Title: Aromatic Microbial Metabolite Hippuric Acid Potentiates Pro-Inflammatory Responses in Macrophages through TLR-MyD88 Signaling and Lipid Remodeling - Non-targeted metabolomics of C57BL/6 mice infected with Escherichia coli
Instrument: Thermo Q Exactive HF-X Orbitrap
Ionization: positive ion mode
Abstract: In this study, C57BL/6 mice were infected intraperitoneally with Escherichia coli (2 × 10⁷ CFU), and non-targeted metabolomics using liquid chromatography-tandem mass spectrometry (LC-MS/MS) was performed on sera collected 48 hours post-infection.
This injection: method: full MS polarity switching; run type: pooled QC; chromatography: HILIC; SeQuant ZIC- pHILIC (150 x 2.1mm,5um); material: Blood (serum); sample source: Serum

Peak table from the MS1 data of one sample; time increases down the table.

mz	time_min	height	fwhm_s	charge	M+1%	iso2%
141.1139	23.46	4.6e6	25	-	-	-
194.0852	23.46	4.0e6	24	-	-	-
168.1236	23.48	5.1e6	25	-	-	-
61.0400	23.54	2.0e6	28	-	-	-
190.1079	23.54	2.0e6	103	-	-	-
104.1073	23.57	3.0e6	98	-	-	-
114.0918	23.63	6.4e6	5	-	-	-
135.1020	23.67	4.6e6	8	-	-	-
149.1177	23.69	1.4e6	240	-	-	-
141.1139	23.71	4.6e6	11	-	-	-
171.1133	23.73	6.3e6	18	-	-	-
130.1595	23.73	5.2e6	11	-	-	-
194.0851	23.73	4.4e6	15	-	-	-
118.0866	23.73	2.4e6	78	-	-	-
61.0400	23.73	1.9e6	9	-	-	-
130.1594	23.78	5.4e6	13	-	-	-
141.1139	23.78	4.7e6	5	-	-	-
217.1076	23.78	2.9e6	15	-	-	-
149.1177	23.78	1.3e6	8	-	-	-
135.1019	23.86	4.8e6	17	-	-	-
194.0851	23.86	4.4e6	11	-	-	-
61.0400	23.86	2.0e6	15	-	-	-
168.1235	23.90	5.1e6	18	-	-	-
217.1076	23.94	3.0e6	18	-	-	-
104.0721	23.96	2.6e5	8	-	-	-
114.0917	24.00	6.7e6	11	-	-	-
195.1232	24.00	6.0e6	62	-	-	-
141.1139	24.00	4.7e6	18	-	-	-
88.0760	24.00	3.5e6	33	-	-	-
190.1079	24.00	2.6e6	26	-	-	-
118.0866	24.09	2.6e6	23	-	-	-
61.0400	24.11	2.0e6	8	-	-	-
130.1594	24.13	5.8e6	13	-	-	-
168.1235	24.13	5.1e6	6	-	-	-
171.1133	24.15	6.6e6	25	-	-	-
135.1019	24.15	4.8e6	15	-	-	-
194.0851	24.15	4.5e6	9	-	-	-
168.1235	24.19	5.5e6	18	-	-	-
217.1076	24.21	2.6e6	5	-	-	-
104.1073	24.24	3.3e6	56	-	-	-
88.0760	24.30	3.5e6	11	-	-	-
135.1019	24.34	4.7e6	5	-	-	-
190.1079	24.34	2.8e6	25	-	-	-
61.0400	24.42	2.0e6	24	-	-	-
141.1139	24.45	4.9e6	9	-	-	-
194.0851	24.49	4.8e6	17	-	-	-
135.1020	24.55	5.0e6	53	-	-	-
194.0851	24.55	4.9e6	5	-	-	-
279.1597	24.55	3.2e6	21	-	-	-
149.1177	24.63	1.5e6	62	-	-	-
114.0918	24.65	6.4e6	7	-	-	-
141.1139	24.65	5.2e6	13	-	-	-
118.0866	24.65	3.1e6	34	-	-	-
190.1079	24.65	3.0e6	9	-	-	-
168.1235	24.67	5.3e6	14	-	-	-
217.1076	24.68	2.9e6	28	-	-	-
141.1139	24.76	6.3e6	10	-	-	-
168.1236	24.76	5.4e6	6	-	-	-
190.1079	24.76	5.0e6	20	-	-	-
326.3787	24.76	1.2e6	5	1	15	-
283.1757	24.76	1.1e6	5	-	-	-
168.0695	24.76	1.0e6	5	-	-	-
306.1818	24.76	4.9e5	5	-	-	-
332.3317	24.76	4.5e5	5	-	-	-
244.1338	24.76	4.2e5	5	-	-	-
210.0801	24.76	3.6e5	5	-	-	-
337.2603	24.76	3.3e5	5	-	-	-
304.3004	24.76	3.0e5	5	-	-	-
260.1287	24.76	3.0e5	5	-	-	-
423.1836	24.76	2.8e5	7	-	-	-
226.1808	24.76	2.7e5	7	-	-	-
114.0918	24.78	6.5e6	6	-	-	-
61.0400	24.80	2.2e6	14	-	-	-
168.1236	24.91	5.3e6	6	-	-	-
61.0400	24.93	2.1e6	10	-	-	-
141.1139	24.95	4.9e6	9	-	-	-
114.0918	25.05	6.4e6	10	-	-	-
118.0866	25.11	3.4e6	10	-	-	-
168.1235	25.12	5.4e6	13	-	-	-
141.1139	25.12	5.0e6	20	-	-	-
88.0760	25.12	3.7e6	59	-	-	-
217.1076	25.12	3.3e6	29	-	-	-
190.1079	25.12	3.2e6	10	-	-	-
279.1596	25.12	3.1e6	41	-	-	-
173.0813	25.12	9.5e5	185	-	-	-
104.1073	25.20	3.1e6	32	-	-	-
114.0917	25.26	6.4e6	8	-	-	-
168.1235	25.26	5.3e6	10	-	-	-
114.0917	25.32	6.7e6	10	-	-	-
104.1072	25.34	3.2e6	11	-	-	-
141.1138	25.39	4.9e6	6	-	-	-
190.1079	25.39	3.7e6	31	-	-	-
118.0866	25.39	3.6e6	48	-	-	-
61.0400	25.41	2.4e6	34	-	-	-
152.1285	25.47	1.8e6	47	-	-	-
168.1235	25.49	5.4e6	7	-	-	-
217.1076	25.49	2.9e6	26	-	-	-
104.1073	25.53	1.8e6	11	-	-	-
194.0851	25.55	5.8e6	6	-	-	-
59.0607	25.56	1.1e6	25	-	-	-
130.1594	25.62	6.4e6	16	-	-	-
279.1596	25.62	3.0e6	24	-	-	-
194.0851	25.64	5.8e6	7	-	-	-
141.1139	25.64	5.1e6	23	-	-	-
168.1235	25.68	5.2e6	11	-	-	-
104.1073	25.77	2.3e6	15	-	-	-
194.0851	25.81	6.3e6	15	-	-	-
152.1285	25.83	1.7e6	7	-	-	-
104.0722	25.85	3.3e5	6	-	-	-
88.0760	25.89	3.8e6	39	-	-	-
61.0400	25.89	2.3e6	8	-	-	-
